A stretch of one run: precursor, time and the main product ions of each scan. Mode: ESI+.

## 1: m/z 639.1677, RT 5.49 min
595.1034,1
608.1224,2
609.1206,7
610.1220,2
611.1274,1
623.1479,1
624.1438,3
625.1511,1
639.1678,100

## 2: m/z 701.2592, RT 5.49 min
133.1006,4
159.0803,13
161.0959,7
165.0541,4
313.1071,15
326.0793,4
327.0884,3
341.1024,100
342.1065,28
343.1173,57
344.1220,10
367.1170,7
501.1936,7
519.2012,4
683.2484,4
701.2579,4

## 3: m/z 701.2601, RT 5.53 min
133.1009,3
159.0798,5
161.0961,11
313.1077,15
326.0785,4
341.1028,100
342.1064,22
343.1174,32
343.1519,7
344.1207,6
367.1179,6
501.1905,4
701.2595,3

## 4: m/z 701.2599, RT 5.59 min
133.1006,5
137.0581,3
159.0809,7
161.0950,9
275.0553,4
313.1069,21
314.1098,5
321.2409,4
326.0793,5
341.1027,100
342.1065,22
343.1179,61
344.1221,12
367.1212,5
501.1920,5
519.2051,4
701.2619,4

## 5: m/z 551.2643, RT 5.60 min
123.0416,9
137.0588,4
181.0851,4
193.0829,4
197.0793,6
209.0770,4
235.0922,4
245.0453,74
246.0483,14
271.0598,6
273.0401,100
274.0442,13
275.0536,27
276.0583,5
285.0759,10
287.0558,26
343.1232,4
355.1181,7
357.1319,27
369.1359,5
409.1313,5
411.1439,3
429.1567,5
481.0888,3
533.2578,10
534.2588,3
549.3777,4
551.2684,15

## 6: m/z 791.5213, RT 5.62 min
405.2404,13
406.2440,3
407.2558,100
408.2593,26
409.2619,4

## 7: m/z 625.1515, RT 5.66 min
123.0405,2
123.0814,1
137.0577,2
179.0695,1
181.0810,2
193.0876,1
195.0983,1
209.0795,1
223.0936,1
239.0888,1
251.1270,1
267.1160,1
281.0992,1
291.1566,1
293.1342,1
295.1510,1
309.1279,2
309.1655,1
311.1445,1
393.9714,1
475.9901,1
477.9864,2
540.0108,4
558.0129,1
622.0281,29
623.0314,10
623.3750,1
625.1516,100

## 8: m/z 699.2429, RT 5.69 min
161.0956,7
313.1071,17
326.0776,3
341.1020,100
342.1051,20
343.1168,27
344.1197,5
367.1165,3
699.2415,6

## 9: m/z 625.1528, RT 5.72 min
95.0866,1
123.0405,4
123.0823,1
137.0567,2
177.0886,1
179.0670,1
181.0820,2
193.0844,2
195.1005,2
197.0778,1
207.1005,2
209.0785,2
211.0961,1
223.0925,1
237.1086,2
239.0886,2
293.1391,1
309.1317,1
311.1472,1
323.1464,2
477.9846,3
540.0084,4
597.1461,1
622.0297,33
623.0311,10
623.3412,1
623.3821,2
625.1515,100

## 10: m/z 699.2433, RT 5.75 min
107.0485,7
121.0633,5
123.0404,5
123.0812,6
137.0542,4
161.0960,8
163.1113,16
164.0792,3
165.0536,3
195.1004,4
209.0774,5
237.1092,7
253.1066,4
255.1199,4
291.1156,4
293.1321,5
293.1716,5
295.1474,3
313.1076,19
326.0844,4
327.0844,5
341.1019,100
342.1066,26
343.1180,52
344.1225,10
357.1348,3
364.0951,4
699.2456,4

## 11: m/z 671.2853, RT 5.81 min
313.1066,16
314.1115,3
326.0783,4
341.1024,100
342.1055,16
343.1145,8
671.2829,6

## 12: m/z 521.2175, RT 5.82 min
123.0429,14
136.0772,10
151.0387,19
151.0603,12
179.0685,15
195.0993,12
209.0786,11
237.1071,10
243.1497,28
245.1670,37
253.1086,10
257.0468,11
261.1609,12
289.1533,22
295.1508,15
313.1058,36
317.1488,67
318.1492,12
326.0780,20
327.0819,16
341.1031,100
342.1057,26
343.1169,43
397.1669,11
403.2957,13
461.3649,14
518.3864,13
519.3164,11

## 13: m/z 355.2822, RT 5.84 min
95.0857,4
119.0833,3
123.0797,3
274.0444,4
286.0527,5
299.0510,4
299.0925,5
301.0692,13
313.0702,8
315.0881,4
326.0847,5
327.0866,100
328.0883,8
342.1106,13
355.2825,72

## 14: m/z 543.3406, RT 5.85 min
95.0873,3
97.0647,3
123.0414,3
123.0799,4
139.0739,4
149.0746,7
169.0850,4
179.1030,3
181.0833,5
195.0982,3
209.0794,3
232.1275,5
237.1095,3
267.1184,4
279.1571,5
293.1729,3
297.1301,3
322.1844,3
334.2751,5
364.0927,4
407.2409,69
408.2441,16
411.3016,3
487.2786,11
488.2814,3
523.3535,3
541.3303,3
543.3405,100

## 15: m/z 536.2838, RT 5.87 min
123.0799,5
151.0719,4
191.1184,4
237.1147,3
265.1176,10
265.1896,8
293.1363,4
293.1850,8
307.1523,20
308.1550,7
317.1500,9
321.1815,100
322.1864,9
339.1926,9
367.2613,7
395.2546,52
396.2615,8
469.3295,11
476.3000,3

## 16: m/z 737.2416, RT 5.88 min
474.2829,2
476.2979,29
477.3023,8
478.3060,2
611.1738,6
612.1742,3
623.1736,3
624.1727,2
638.1658,3
639.1701,9
640.1660,5
654.1681,5
655.1617,14
656.1673,1
666.1584,2
667.1636,7
668.1735,6
669.1763,4
690.2383,2
691.2366,8
692.2413,4
709.2471,3
719.2341,6
720.2346,2
722.2146,2
723.2292,2
735.4854,2
737.2422,100

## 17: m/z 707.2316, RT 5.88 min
97.0648,9
123.0407,10
123.0772,7
137.0603,10
209.0775,5
253.1062,7
255.1204,9
329.1600,9
341.1070,8
364.0970,8
474.2842,10
476.2990,97
477.3038,23
502.1532,16
503.1453,5
611.1407,6
638.1580,6
639.1287,6
639.1671,6
640.1533,8
641.1469,28
642.1473,12
691.1920,6
692.2120,7
692.3232,35
693.3301,19
705.4914,5
707.2324,100

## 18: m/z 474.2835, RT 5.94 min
97.0641,4
99.0447,6
101.0591,4
119.0836,4
123.0400,11
123.0816,4
125.0609,4
135.1168,5
137.0593,5
137.1306,6
139.0752,5
149.0945,5
151.0745,3
178.0956,4
181.0817,5
195.1011,6
197.0780,6
203.1400,3
239.1223,4
250.1098,4
253.1040,3
255.1182,5
277.1414,3
341.1581,5
401.1012,7
418.2215,8
420.2381,7
474.2831,100

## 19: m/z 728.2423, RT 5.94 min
123.0421,6
137.0573,5
181.0827,3
197.0762,3
209.0765,8
223.0953,3
237.1098,6
253.1039,4
255.1197,3
269.0805,5
327.1230,3
329.1546,3
341.1086,3
341.1559,16
343.1184,18
343.1726,6
345.1526,3
357.1337,100
358.1364,17
359.1379,6
371.1118,16
407.2423,13
408.2425,5
625.1369,10
643.1432,30
644.1498,10
725.2331,9
726.2454,3

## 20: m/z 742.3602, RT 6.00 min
123.0424,5
137.0573,3
195.0629,3
342.1343,100
343.1381,16
401.2320,12
654.1647,9
655.1646,47
656.1636,17
657.1691,3
739.2365,12
740.2390,5

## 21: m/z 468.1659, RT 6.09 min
209.0784,3
343.1187,3
355.1193,8
381.1318,28
382.1380,7
383.1121,11
384.1143,4
393.1323,3
409.1292,100
410.1309,24
411.1352,6
437.1240,32
438.1252,8
450.1544,13
468.1665,50

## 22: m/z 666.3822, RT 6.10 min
123.0418,12
123.0801,7
137.0563,5
151.0713,5
169.0837,6
193.0823,6
195.1001,9
209.0771,8
237.1121,7
251.1237,8
253.1050,7
255.1200,5
266.1483,13
280.1650,9
295.1528,26
309.1306,6
309.1691,19
329.1584,6
341.1041,5
343.1165,6
353.1063,6
357.1331,12
407.2395,100
408.2436,25
421.2581,6
423.2338,8
567.3159,5
663.4601,5

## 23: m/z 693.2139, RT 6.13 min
289.0739,3
624.1558,23
625.1527,100
626.1545,36
627.1589,7
693.2148,14

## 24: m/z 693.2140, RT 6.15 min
123.0398,5
181.0854,3
197.0753,3
209.0782,5
237.1109,4
255.1217,4
329.1591,3
343.1229,3
381.1859,4
385.1848,3
624.1535,27
625.1513,100
626.1536,39
627.1528,6
637.1505,4
693.2118,19

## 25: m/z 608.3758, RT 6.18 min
123.0416,13
123.0815,4
137.0564,8
138.0655,4
177.0875,7
181.0824,4
191.0677,5
195.0994,5
197.0762,7
209.0820,7
211.0952,4
223.0948,4
237.1073,4
265.1388,5
269.1360,4
293.1387,5
307.1469,5
311.1444,4
323.1422,5
329.1578,8
353.1934,5
365.1973,4
407.2444,14
436.2733,6
552.3155,6
605.4179,6
606.4279,5
608.3758,100

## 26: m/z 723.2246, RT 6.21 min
123.0406,4
237.1064,3
341.1051,3
343.1180,22
384.1065,5
403.1959,3
596.1700,3
597.1541,7
598.1641,3
609.1549,5
624.1588,3
625.1504,12
626.1508,3
653.1466,10
654.1525,6
655.1620,9
656.1639,3
677.2215,7
691.2018,3
695.2377,4
705.2102,6
706.2166,5
720.2470,12
721.2459,88
723.2261,100

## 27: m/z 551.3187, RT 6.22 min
97.0653,7
109.1011,8
121.0654,7
123.0418,13
125.0196,7
135.1171,9
137.0566,7
137.0949,6
153.1282,9
181.0849,9
195.0988,8
197.0989,6
209.0806,7
223.0657,8
225.0889,13
243.1019,18
245.1148,8
267.1246,6
293.1367,6
293.1693,7
299.0600,7
313.1613,7
323.2589,15
355.0739,9
495.2545,11
549.2634,6
549.3410,13
551.3192,100

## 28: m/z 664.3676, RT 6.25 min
123.0418,9
138.0655,11
151.0725,30
169.0838,7
266.1501,22
267.1547,8
279.1545,9
293.1357,69
294.1384,11
307.1526,100
308.1575,12
309.1668,42
310.1711,6
317.1873,9
338.1253,6
343.1201,6
345.1822,14
347.1921,12
357.1388,6
375.1915,30
389.1713,10
407.2400,69
408.2444,13
421.2184,33
422.2272,8
423.2378,16
449.2639,26
565.2969,10

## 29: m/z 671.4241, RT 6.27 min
151.0726,2
360.2150,50
361.2179,9
407.2408,47
408.2439,11
615.3628,5
616.3643,2
669.4115,2
671.4243,100

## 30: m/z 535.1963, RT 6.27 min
179.0702,6
313.0708,4
327.0863,5
357.1339,100
358.1365,20
369.1335,67
370.1379,16

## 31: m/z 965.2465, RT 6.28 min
367.1715,3
369.1913,5
385.1851,4
387.1996,3
604.3812,35
605.3852,13
606.3882,4
621.3646,16
622.1410,5
622.3683,5
623.1382,25
624.1496,30
625.1517,100
626.1550,34
627.1535,8
919.2412,8
945.2188,5
946.2336,8
947.2382,34
948.2384,17
949.2529,6
965.2511,42

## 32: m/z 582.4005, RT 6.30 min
136.0748,7
141.0540,4
169.0496,18
179.0338,5
190.1226,6
202.1222,18
203.1075,8
204.1383,25
220.1344,6
230.1175,85
231.1207,12
232.1333,100
233.1367,16
248.1281,23
258.1129,18
260.1279,13
266.1398,6
276.1232,78
277.1268,13
278.1381,10
294.1343,33
295.1364,6
302.1026,6
304.1183,40
305.1209,7
322.1292,53
323.1319,10
378.1919,8

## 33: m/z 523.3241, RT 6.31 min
465.2473,9
467.2617,7
521.3101,84
523.3251,100

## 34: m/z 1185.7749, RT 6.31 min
602.3655,14
603.3701,5
604.3821,100
605.3855,38
606.3881,7

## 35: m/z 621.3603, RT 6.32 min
97.0619,5
121.1015,7
123.0413,12
179.0688,6
193.0823,6
195.1004,6
197.0768,9
211.0934,8
237.1138,6
277.2161,8
279.1608,9
281.1327,8
323.1489,6
341.0968,10
343.1190,100
344.1204,20
355.1167,9
393.9702,7
475.9879,8
477.9919,13
540.0051,25
558.0187,14
600.3032,7
618.3158,18
619.3250,21
619.3766,11
619.4376,23
621.3601,57

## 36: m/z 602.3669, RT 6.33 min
230.1186,1
232.1340,1
353.1742,1
428.2402,1
472.2305,1
474.2484,1
490.2430,2
502.3164,1
528.2946,1
546.3042,12
547.3080,3
548.3184,4
549.3228,1
602.3678,100

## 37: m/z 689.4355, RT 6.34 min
123.0407,1
137.0563,1
181.0816,1
195.1008,1
197.0804,1
209.0766,1
236.1273,1
255.1200,1
279.0992,1
307.0968,1
341.1006,1
353.1770,1
381.1715,1
385.1838,1
398.1967,1
517.3243,3
518.3300,2
546.3036,1
623.1425,1
624.1562,5
625.1516,12
626.1535,2
633.3721,5
634.3743,2
637.1529,1
686.4453,1
687.5118,1
689.4352,100

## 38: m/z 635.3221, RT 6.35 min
123.0408,6
193.0843,4
209.0785,3
313.1076,5
329.1025,39
329.1541,4
330.1055,7
341.1012,28
342.1048,6
343.1183,24
357.0971,100
358.1007,23
359.1123,10
617.3132,4
633.3469,4
633.4611,5
635.3242,18

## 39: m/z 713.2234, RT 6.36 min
275.0552,8
303.0513,11
305.0662,11
327.1227,7
341.1033,8
355.1182,10
373.1286,100
374.1326,21
375.1346,5

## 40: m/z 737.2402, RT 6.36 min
341.1029,6
343.1200,3
363.0840,14
364.0905,3
395.1117,17
396.1119,5
531.2678,3
587.2642,2
611.1730,5
612.1786,2
623.1678,2
638.1691,2
639.1676,10
640.1702,4
655.1636,2
666.1703,2
667.1700,9
668.1695,6
669.1791,4
690.2366,2
691.2359,8
692.2394,3
707.1954,4
709.2488,4
718.2341,2
719.2314,7
720.2390,3
737.2416,100

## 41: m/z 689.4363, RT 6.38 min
123.0427,3
137.0575,4
181.0821,3
183.0624,3
255.1204,3
623.1393,4
624.1535,37
625.1523,100
626.1559,21
689.4359,12

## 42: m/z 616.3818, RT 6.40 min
123.0413,1
246.1498,1
290.1393,1
313.1090,1
327.1215,1
341.1032,3
342.1056,1
343.1162,1
486.2460,1
504.2564,1
506.2710,1
560.3196,8
561.3242,3
562.3349,3
563.3386,1
569.1421,1
579.1328,1
597.1423,2
598.1416,1
616.3821,100

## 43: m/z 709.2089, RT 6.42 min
339.1222,1
371.2209,3
372.2261,1
373.1284,2
638.1684,2
639.1668,7
640.1687,3
641.1528,1
650.1702,1
651.1660,3
652.1703,1
706.2318,1
707.2264,5
709.2090,100

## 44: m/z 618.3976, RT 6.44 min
105.0340,5
123.0421,6
181.0827,4
197.0780,4
267.1030,6
295.0984,5
313.1125,7
327.1258,4
328.1266,3
329.1580,3
341.1011,28
342.1051,11
343.1183,14
344.1238,4
355.1167,5
369.1697,6
477.9835,4
540.0082,7
560.3193,10
562.3350,9
597.1412,6
598.1368,7
601.3135,5
615.4592,4
616.3813,100
616.4642,3
618.3975,87

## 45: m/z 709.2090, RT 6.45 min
638.1682,1
639.1669,2
640.1688,1
651.1662,1
652.1685,1
679.1956,1
707.2256,2
709.2092,100

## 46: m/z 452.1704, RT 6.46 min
339.1232,6
365.1387,33
366.1414,9
367.1171,10
393.1331,100
394.1371,26
395.1411,6
421.1290,27
422.1331,8
434.1605,12
435.1635,4
452.1702,37

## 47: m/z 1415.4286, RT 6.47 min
707.1929,3
708.2116,22
709.2088,100
710.2128,33
711.2134,10

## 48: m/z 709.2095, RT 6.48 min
369.1153,1
638.1686,2
639.1692,7
640.1724,3
641.1617,1
651.1661,2
652.1708,1
706.2278,1
707.2294,4
707.4355,1
709.2096,100

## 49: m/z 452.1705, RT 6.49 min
339.1219,5
365.1383,33
366.1409,9
367.1189,13
368.1223,3
393.1338,100
394.1378,26
395.1437,6
421.1286,29
422.1337,7
434.1609,11
452.1708,42

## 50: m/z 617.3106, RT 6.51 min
123.0405,6
197.0776,4
255.1189,3
273.0418,8
310.3114,8
313.1069,17
314.1111,3
326.0799,3
327.1262,6
329.1603,3
339.1277,3
341.1020,100
342.1059,21
343.1169,67
344.1161,4
355.1154,9
381.1380,4
437.1956,4
509.2159,7
597.1389,9
599.3026,4
601.3198,8
615.4554,5
617.3108,17

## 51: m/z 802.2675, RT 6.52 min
123.0414,1
137.0552,1
676.2203,1
677.2201,3
678.2268,1
689.2199,1
717.2133,2
718.2156,1
743.2006,1
783.2565,1
784.2547,3
785.2598,1
799.5093,2
800.2496,1
800.5145,1
802.2677,100

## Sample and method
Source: Penicillium janczewskii
Instrument: impact HD
Preparation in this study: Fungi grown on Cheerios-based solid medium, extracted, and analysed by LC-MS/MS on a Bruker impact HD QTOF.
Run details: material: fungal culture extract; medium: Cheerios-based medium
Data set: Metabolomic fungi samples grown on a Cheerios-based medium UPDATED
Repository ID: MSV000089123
